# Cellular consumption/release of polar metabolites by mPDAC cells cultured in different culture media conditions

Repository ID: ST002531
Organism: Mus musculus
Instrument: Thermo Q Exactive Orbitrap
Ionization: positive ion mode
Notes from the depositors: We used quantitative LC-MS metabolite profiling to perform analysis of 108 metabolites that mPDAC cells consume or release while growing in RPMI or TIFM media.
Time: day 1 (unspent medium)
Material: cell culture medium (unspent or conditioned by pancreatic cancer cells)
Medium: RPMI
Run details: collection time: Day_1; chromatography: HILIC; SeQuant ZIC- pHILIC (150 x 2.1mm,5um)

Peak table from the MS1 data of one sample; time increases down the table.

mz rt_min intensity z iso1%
681.484 5.60 4.8e4 - -
312.402 5.60 4.3e4 - -
189.074 5.62 2.0e5 - -
145.118 5.62 1.9e5 - -
146.082 5.62 1.2e5 - -
638.215 5.62 1.1e5 - -
89.079 5.62 6.1e4 - -
211.144 5.62 5.7e4 - -
320.152 5.62 5.5e4 - -
104.074 5.62 5.3e4 - -
512.505 5.62 4.9e4 - -
406.224 5.62 4.3e4 - -
192.143 5.64 1.6e5 - -
106.536 5.64 8.7e4 - -
184.118 5.64 8.0e4 - -
232.191 5.64 5.3e4 - -
190.050 5.64 5.2e4 - -
224.129 5.64 5.0e4 - -
140.119 5.66 6.0e4 - -
163.076 5.66 5.3e4 - -
210.127 5.66 5.1e4 - -
211.170 5.66 4.1e4 - -
330.203 5.68 6.2e4 - -
296.124 5.68 5.5e4 - -
212.128 5.70 1.1e5 - -
135.067 5.70 1.1e5 - -
173.092 5.70 1.1e5 - -
139.098 5.70 9.6e4 - -
656.893 5.70 7.3e4 - -
233.112 5.72 2.5e5 - -
209.154 5.72 6.9e4 - -
138.067 5.72 4.5e4 - -
258.134 5.74 4.7e5 1 12
316.137 5.74 4.6e5 - -
189.089 5.74 2.3e5 - -
177.124 5.74 1.0e5 - -
149.083 5.74 1.0e5 - -
199.108 5.74 9.4e4 - -
181.100 5.74 7.6e4 - -
372.133 5.74 7.4e4 - -
398.129 5.74 6.7e4 - -
638.239 5.74 6.3e4 - -
266.182 5.74 5.2e4 - -
230.139 5.76 5.6e5 - -
73.538 5.76 1.7e5 - -
320.109 5.76 7.4e4 - -
397.198 5.76 6.2e4 - -
319.112 5.76 4.8e4 - -
209.202 5.76 4.5e4 - -
274.142 5.78 4.6e5 - -
216.135 5.78 1.5e5 - -
142.055 5.78 1.3e5 - -
215.139 5.78 5.2e4 - -
234.918 5.78 5.0e4 - -
125.091 5.78 4.8e4 - -
307.142 5.80 4.1e5 - -
210.113 5.80 5.7e4 - -
212.165 5.80 4.4e4 - -
248.150 5.82 2.4e5 - -
231.143 5.82 9.7e4 - -
338.119 5.82 6.7e4 - -
228.098 5.82 4.0e4 - -
142.078 5.84 7.2e4 - -
294.207 5.84 6.9e4 - -
350.327 5.84 6.6e4 - -
424.088 5.86 1.0e5 - -
322.911 5.86 9.0e4 - -
169.097 5.86 7.1e4 - -
335.082 5.86 6.8e4 - -
934.499 5.86 6.8e4 - -
317.141 5.86 5.9e4 - -
350.418 5.86 5.6e4 - -
308.146 5.86 4.5e4 - -
85.195 5.86 4.2e4 - -
142.058 5.88 3.3e5 - -
142.056 5.88 2.6e5 - -
305.100 5.88 8.4e4 - -
168.946 5.88 7.3e4 - -
83.411 5.88 6.8e4 - -
386.327 5.88 5.5e4 - -
237.124 5.88 5.0e4 - -
256.175 5.88 4.1e4 - -
159.089 5.90 5.0e5 - -
183.090 5.90 4.9e5 - -
187.121 5.90 1.5e5 - -
133.064 5.90 4.9e4 - -
278.212 5.90 4.8e4 - -
90.055 5.90 4.4e4 - -
192.139 5.90 4.1e4 - -
143.060 5.92 6.1e5 - -
141.060 5.92 4.2e5 - -
137.046 5.92 2.0e5 - -
148.118 5.92 1.2e5 - -
144.067 5.92 1.2e5 - -
135.115 5.92 6.2e4 - -
234.186 5.92 5.6e4 - -
201.113 5.92 5.5e4 - -
312.168 5.92 4.8e4 - -
275.278 5.92 4.1e4 - -
180.019 5.94 2.5e5 - -
